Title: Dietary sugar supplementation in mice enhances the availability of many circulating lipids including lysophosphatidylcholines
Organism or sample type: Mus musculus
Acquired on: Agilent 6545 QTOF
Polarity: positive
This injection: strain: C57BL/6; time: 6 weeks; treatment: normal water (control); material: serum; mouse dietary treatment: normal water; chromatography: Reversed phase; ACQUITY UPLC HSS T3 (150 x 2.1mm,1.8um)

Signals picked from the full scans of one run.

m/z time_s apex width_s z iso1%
698.6 1280 2.4e3 7 1 51
703.6 1280 7.5e3 8 1 46
768.7 1280 5.9e3 7 1 43
647.5 1281 3.5e4 5 1 41
705.6 1283 2.0e3 8 - -
705.6 1285 1.9e3 3 1 52
832.2 1289 7.7e3 5 1 75
859.3 1289 1.9e3 5 1 88
672.6 1295 2.1e3 2 - -
672.6 1298 3.6e3 5 - -
650.6 1299 2.2e3 6 - -
993.7 1302 2.2e3 5 1 75
988.7 1304 2.6e3 5 1 70
766.7 1307 8.5e3 6 1 56
780.7 1307 3.1e3 6 1 55
701.5 1307 3.6e3 6 1 53
696.6 1307 2.7e3 6 1 46
735.6 1313 2.1e3 8 - -
914.7 1314 3.6e3 5 1 66
919.7 1314 2.6e3 5 1 69
1014.8 1315 3.8e3 5 1 77
1019.7 1315 3.0e3 5 1 72
964.7 1317 2.7e3 9 1 66
969.7 1318 2.3e3 10 1 68
711.6 1322 5.7e3 8 1 48
906.3 1323 3.2e3 5 - -
907.3 1323 3.0e3 5 1 84
369.4 1325 2.6e3 22 - -
1024.8 1325 3.7e3 2 - -
961.7 1326 3.9e3 6 1 59
383.3 1326 2.5e3 5 1 32
940.7 1327 8.8e4 4 1 60
945.7 1327 2.9e4 5 1 61
1010.8 1327 1.6e4 4 1 60
1024.8 1327 5.1e3 3 1 67
967.8 1327 2.4e3 5 1 71
1040.8 1328 2.2e3 4 1 82
990.8 1329 7.7e3 5 1 69
995.7 1330 3.8e3 5 1 63
766.7 1331 2.1e3 3 1 54
687.6 1334 3.6e3 13 1 47
752.7 1336 1.9e3 3 1 51
987.7 1338 3.4e3 7 1 67
971.7 1338 3.9e4 5 1 60
1036.8 1338 2.6e4 5 1 72
1050.9 1338 7.4e3 5 1 80
735.6 1338 3.8e3 5 1 53
679.6 1338 2.5e3 4 1 52
966.8 1339 1.8e5 4 1 66
969.8 1339 5.8e3 4 1 15
993.8 1339 3.8e3 6 1 60
812.7 1339 5.4e3 5 1 58
986.8 1340 4.8e3 6 1 66
916.7 1340 2.1e4 6 1 58
788.7 1340 5.5e3 3 1 64
774.7 1341 1.3e4 5 1 57
1016.8 1341 4.5e3 5 1 71
921.7 1341 5.1e3 8 1 68
890.7 1342 1.9e3 8 1 62
1013.7 1348 2.0e3 5 1 74
997.7 1348 1.6e4 5 1 65
992.8 1349 9.3e4 4 1 67
1062.9 1349 1.0e4 5 1 71
1076.9 1349 3.6e3 5 1 69
1019.8 1350 2.1e3 6 1 64
277.2 1350 2.2e3 6 - -
788.7 1350 1.9e3 3 1 64
1012.8 1351 2.3e4 6 1 69
1026.9 1351 7.1e3 6 1 63
663.6 1351 5.9e3 5 1 47
295.2 1351 3.4e3 7 1 22
942.8 1351 1.6e5 5 1 61
750.7 1351 6.2e4 6 1 45
764.7 1351 2.4e4 6 1 52
968.8 1351 4.4e3 5 - -
963.7 1351 2.2e3 9 1 69
685.6 1351 2.1e3 8 1 54
947.7 1352 2.5e4 8 1 62
774.7 1352 4.9e3 6 1 50
369.4 1352 3.4e3 7 1 35
866.7 1352 2.0e3 12 1 57
766.7 1353 2.3e3 2 - -
893.7 1355 4.7e3 4 - -
897.7 1356 3.6e3 5 1 61
892.7 1356 8.5e3 12 - -
962.8 1356 2.7e3 13 1 64
923.7 1359 1.2e4 10 1 60
988.8 1359 1.5e4 8 1 63
1002.8 1359 4.8e3 8 1 60
1040.9 1359 3.7e3 2 1 14
918.8 1360 6.5e4 9 1 58
994.8 1360 5.8e3 5 - -
995.8 1360 7.0e3 6 1 45
968.8 1361 1.5e5 3 1 67
989.7 1361 2.3e3 8 1 72
973.7 1362 2.2e4 7 1 63
1038.9 1362 2.1e4 6 1 70
1052.9 1362 6.4e3 6 1 70
949.7 1369 1.6e4 10 1 3
1015.9 1369 1.1e4 3 1 31
950.7 1369 1.0e4 10 1 28
1029.9 1369 3.3e3 10 - -
1015.9 1371 1.1e4 6 1 31
968.8 1371 1.6e4 5 - -
868.7 1371 1.1e4 6 1 53
1028.9 1371 5.4e3 10 - -
938.8 1371 3.3e3 6 1 69
873.7 1372 1.9e3 11 1 63
1040.9 1372 1.9e3 6 - -
994.8 1373 3.9e4 5 1 68
944.8 1373 1.0e5 9 1 61
1014.9 1373 1.7e4 9 - -
970.8 1373 9.0e3 6 - -
999.7 1373 5.0e3 5 1 67
1064.9 1373 4.6e3 5 1 73
972.8 1373 2.8e3 9 - -
991.9 1379 9.4e3 2 1 32
899.7 1380 1.3e4 6 1 56
964.8 1381 2.7e4 5 1 61
894.8 1381 1.4e5 5 1 58
978.8 1381 7.6e3 4 1 64
997.8 1382 3.7e3 6 1 47
914.8 1382 3.4e3 7 1 60
776.7 1382 2.0e3 3 1 54
970.8 1383 6.5e4 4 1 61
1040.9 1383 6.7e3 5 1 73
1054.9 1383 2.3e3 5 1 70
844.7 1384 8.6e3 8 1 57
975.7 1384 5.4e3 6 1 71
898.8 1385 7.3e3 2 - -
875.7 1385 5.7e3 12 1 52
944.8 1386 3.6e3 2 - -
901.7 1386 7.3e3 5 - -
954.8 1386 4.9e3 4 1 62
896.8 1387 1.0e5 5 1 56
966.9 1387 2.0e4 5 1 62
980.9 1387 6.1e3 5 1 62
870.8 1388 7.0e4 9 1 52
940.8 1388 1.6e4 10 1 58
954.8 1388 5.0e3 7 1 62
925.7 1388 2.3e4 6 1 57
920.8 1389 3.9e5 5 1 71
990.9 1389 7.1e4 5 1 62
1004.9 1389 1.9e4 5 1 62
952.7 1389 3.6e3 3 - -
908.8 1389 3.6e3 4 1 62
946.8 1391 1.6e5 5 1 68
1016.9 1391 1.9e4 5 1 70
1030.9 1391 5.6e3 6 1 64
951.7 1393 1.0e4 7 1 60
974.8 1393 2.1e3 7 - -
752.7 1393 3.1e3 3 1 60
858.8 1395 2.5e3 5 1 67
980.9 1397 4.6e3 2 - -
901.7 1399 1.4e4 6 1 59
980.9 1399 9.2e3 4 1 69
896.8 1400 1.7e5 5 1 58
966.9 1400 3.3e4 5 1 65
992.9 1400 2.4e4 6 1 63
924.8 1400 2.3e4 6 - -
927.7 1400 1.1e4 7 1 66
1006.9 1400 7.1e3 6 1 65
934.8 1400 1.9e3 6 1 64
820.7 1400 5.2e3 3 - -
890.8 1401 2.2e3 6 1 68
821.7 1402 3.2e3 5 1 27
916.8 1403 1.8e4 5 1 57
930.9 1403 5.2e3 5 1 62
851.7 1403 4.7e3 4 1 53
846.8 1403 7.0e4 4 1 50
877.7 1405 2.5e4 6 1 53
872.8 1406 7.0e5 4 1 57
942.9 1406 1.9e5 5 1 62
956.9 1406 4.5e4 5 1 58
972.8 1407 7.2e3 5 1 67
928.8 1407 2.7e3 6 1 60
898.8 1407 2.3e5 5 1 62
968.9 1407 4.2e4 5 1 59
982.9 1407 1.0e4 6 1 61
896.8 1408 2.8e4 3 - -
922.8 1409 2.3e5 5 1 62
1006.9 1409 8.1e3 5 1 65
910.8 1409 2.7e3 6 1 62
980.9 1409 2.4e3 5 - -
992.9 1409 3.0e4 5 1 64
927.7 1410 9.1e3 5 1 66
948.8 1411 6.6e4 5 1 64
1018.9 1411 8.9e3 6 1 69
1032.9 1411 3.0e3 5 1 72
975.8 1411 3.0e3 7 1 54
953.8 1412 5.2e3 6 1 63
974.8 1412 2.8e3 14 - -
834.8 1413 3.1e3 5 1 57
860.8 1414 4.8e3 5 1 61
930.8 1414 2.0e3 6 - -
886.8 1416 4.4e3 6 1 63
952.8 1417 1.9e3 3 - -
898.8 1418 6.2e4 5 1 55
968.9 1418 1.4e4 4 1 59
903.7 1418 7.9e3 5 1 57
929.8 1419 7.4e3 6 1 60
849.8 1419 5.3e3 2 - -
1008.9 1419 3.9e3 7 1 68
994.9 1419 1.3e4 6 1 60
951.8 1420 5.8e3 7 1 40
893.8 1420 1.9e3 2 1 45
822.8 1420 9.2e3 5 1 52
892.8 1420 3.0e3 5 1 71
1143.0 1420 2.1e3 5 1 72
924.8 1421 7.0e4 7 1 61
853.7 1421 6.0e3 5 1 50
880.7 1422 1.1e4 4 1 28
848.8 1423 2.0e5 4 1 52
918.9 1423 4.6e4 5 1 60
932.9 1423 1.2e4 5 1 56
879.7 1423 2.0e4 7 1 55
874.8 1424 9.6e5 5 1 59
944.9 1424 2.5e5 5 1 65
958.9 1424 6.3e4 5 1 61
575.5 1424 2.3e3 5 1 43
930.8 1424 3.6e3 5 1 61
601.5 1425 1.9e3 5 1 54
900.8 1426 2.4e5 5 1 65
970.9 1426 4.1e4 6 1 66
984.9 1426 1.1e4 6 1 65
927.8 1427 7.4e3 7 1 42
712.6 1427 2.6e3 5 1 56
905.8 1428 8.3e3 5 1 57
836.8 1430 2.0e3 3 1 61
862.8 1432 4.8e3 6 1 51
933.9 1433 1.9e3 5 - -
888.8 1434 5.6e3 5 - -
958.9 1434 3.8e3 4 - -
889.8 1435 3.5e3 6 1 32
996.9 1436 6.6e3 2 - -
693.6 1436 2.5e4 4 1 46
971.9 1436 3.4e3 5 - -
1010.9 1437 2.8e3 4 1 68
931.8 1437 2.5e3 5 1 66
953.8 1437 1.9e3 4 - -
688.6 1438 5.3e5 4 1 53
926.8 1438 2.8e4 4 1 58
900.8 1438 1.2e4 5 1 56
996.9 1438 8.1e3 2 1 68
934.9 1438 5.5e3 2 - -
671.6 1438 4.1e3 5 1 51
934.9 1439 8.9e3 2 1 56
908.8 1439 3.5e3 5 1 55
855.7 1439 3.1e3 4 1 66
850.8 1440 8.9e4 4 1 51
824.8 1440 2.2e4 4 1 49
881.8 1440 1.4e4 4 1 55
894.9 1440 9.4e3 5 1 63
920.9 1440 3.5e4 4 1 54
717.6 1440 7.3e3 1 - -
876.8 1441 3.7e5 5 1 66
946.9 1441 1.7e5 5 1 61
960.9 1441 4.3e4 5 1 59
932.9 1441 2.6e3 4 1 57
714.6 1441 1.4e6 2 - -
907.8 1441 3.6e3 7 - -
902.8 1442 1.1e5 5 1 60
972.9 1443 4.5e4 5 1 62
986.9 1443 1.2e4 6 1 58
928.8 1443 6.2e3 11 1 81
257.2 1443 3.4e3 6 - -
247.2 1443 2.1e3 6 1 19
203.2 1443 1.9e3 7 - -
259.2 1443 2.5e3 6 1 24
229.2 1443 2.3e3 6 1 22
714.6 1444 1.9e6 3 1 51
369.4 1444 6.6e5 6 1 27
161.1 1444 9.8e3 6 - -
697.6 1444 9.3e3 6 1 50
175.1 1444 5.6e3 7 1 18
215.2 1444 2.5e3 6 1 25
189.2 1444 1.9e3 7 - -
243.2 1444 3.5e3 6 1 23
741.6 1444 2.9e3 7 - -
998.9 1445 2.9e3 8 1 62
735.5 1445 1.9e3 8 1 51
719.6 1446 4.4e4 7 1 42
702.6 1448 7.0e3 5 1 48
864.8 1449 2.9e3 4 - -
664.6 1450 6.9e4 3 1 40
890.8 1450 3.7e3 6 1 56
669.6 1450 3.4e3 2 1 40
383.4 1451 5.5e3 7 1 30
690.6 1451 1.5e6 2 - -
287.3 1451 2.1e3 2 - -
369.4 1452 1.3e6 2 - -
728.6 1452 1.2e4 4 1 51
1041.9 1453 7.4e3 5 1 79
203.2 1453 4.2e3 6 1 21
287.3 1453 4.0e3 5 1 22
189.2 1453 4.0e3 6 - -
201.2 1453 3.7e3 6 1 16
233.2 1453 3.6e3 7 1 24
273.3 1453 3.1e3 5 - -
261.3 1453 2.2e3 6 1 30
690.6 1454 2.8e6 3 1 53
369.4 1454 1.8e6 4 1 26
673.6 1454 4.2e4 5 1 47
161.1 1454 2.5e4 6 1 13
175.1 1454 1.3e4 6 1 15
243.2 1454 8.7e3 6 1 23
215.2 1454 5.9e3 6 1 16
247.2 1454 4.8e3 6 1 18
217.2 1454 4.1e3 6 1 18
193.2 1454 3.6e3 6 1 18
386.4 1454 3.2e3 6 1 25
205.2 1454 2.9e3 6 1 23
151.1 1454 2.2e3 4 1 18
221.2 1454 1.9e3 6 1 20
257.2 1454 7.8e3 6 1 21
259.2 1454 5.4e3 6 1 23
229.2 1454 4.5e3 6 1 24
219.2 1454 4.2e3 6 1 21
179.2 1454 2.5e3 6 1 18
305.2 1455 3.6e3 6 - -
165.2 1455 3.5e3 6 - -
690.6 1456 2.3e6 3 - -
716.6 1456 1.7e4 6 1 63
878.8 1457 1.9e4 4 1 51
852.8 1457 6.4e3 5 1 54
922.9 1457 3.4e3 5 1 59
948.9 1457 8.8e3 5 1 60
936.8 1458 2.0e3 5 1 38
695.6 1458 2.2e4 4 1 42
904.8 1458 2.0e4 5 1 53
974.9 1458 7.6e3 5 1 65
910.8 1458 3.6e3 5 1 58
1368.2 1458 3.1e3 5 1 103
956.9 1458 2.1e3 5 1 69
930.9 1459 4.7e3 5 1 66
988.9 1459 3.2e3 4 1 60
962.9 1459 2.8e3 4 1 59
1000.9 1459 2.3e3 5 1 71
397.4 1460 2.4e3 5 1 34
742.7 1461 6.5e3 4 1 51
705.6 1462 2.6e4 2 - -
709.6 1463 4.0e3 2 1 52
704.6 1463 7.3e4 4 1 46
383.4 1463 4.6e4 4 1 25
666.6 1464 8.0e5 2 - -
672.6 1464 3.1e3 3 - -
1322.2 1464 1.9e3 10 1 30
675.6 1464 2.4e3 4 1 44
640.6 1465 4.2e3 4 1 46
247.2 1465 2.9e3 6 1 22
259.2 1466 3.6e3 6 1 20
386.4 1466 3.5e3 6 - -
219.2 1466 2.6e3 6 - -
666.6 1466 1.7e6 2 1 47
175.1 1466 8.4e3 6 1 15
257.2 1466 5.1e3 6 1 29
369.4 1467 1.1e6 6 1 28
1017.9 1467 2.7e4 5 1 76
161.1 1467 1.4e4 6 1 14
243.2 1467 6.1e3 6 1 23
649.6 1467 5.4e3 6 1 46
203.2 1467 3.3e3 6 - -
189.2 1467 2.9e3 6 1 20
233.2 1467 2.9e3 6 1 19
229.2 1467 2.7e3 6 - -
217.2 1467 2.6e3 6 - -
201.2 1467 2.3e3 6 1 23
215.2 1467 3.8e3 6 1 22
287.3 1467 2.6e3 5 1 27
273.3 1467 2.3e3 5 1 23
193.2 1468 2.2e3 6 1 19
165.2 1468 2.0e3 6 - -
672.6 1469 2.6e3 4 - -
1320.2 1470 4.2e3 10 1 100
862.8 1470 5.0e3 5 1 51
692.6 1471 8.4e4 5 1 44
671.6 1471 7.4e3 11 1 38
888.8 1471 3.8e3 5 1 51
932.9 1471 3.0e3 6 1 64
397.4 1472 1.2e4 5 1 31
964.9 1472 3.7e3 4 1 69
906.9 1472 3.6e3 5 1 53
697.6 1472 3.3e3 5 1 41
914.9 1472 2.0e3 5 1 62
718.7 1473 2.3e4 4 1 48
958.9 1473 2.0e3 7 1 68
938.9 1474 4.7e3 4 1 56
680.6 1478 3.5e4 4 1 44
383.4 1478 2.8e4 5 1 27
685.6 1478 2.0e3 5 - -
934.9 1482 2.8e3 5 1 70
695.7 1482 2.3e3 2 1 30
864.8 1483 3.6e3 5 1 58
986.9 1483 3.5e3 5 1 70
694.7 1484 9.3e3 4 1 53
916.9 1484 6.3e3 5 1 59
960.9 1484 5.0e3 5 1 67
397.4 1484 7.4e3 4 1 30
890.9 1485 8.0e3 4 1 62
1324.2 1485 3.4e3 4 1 102
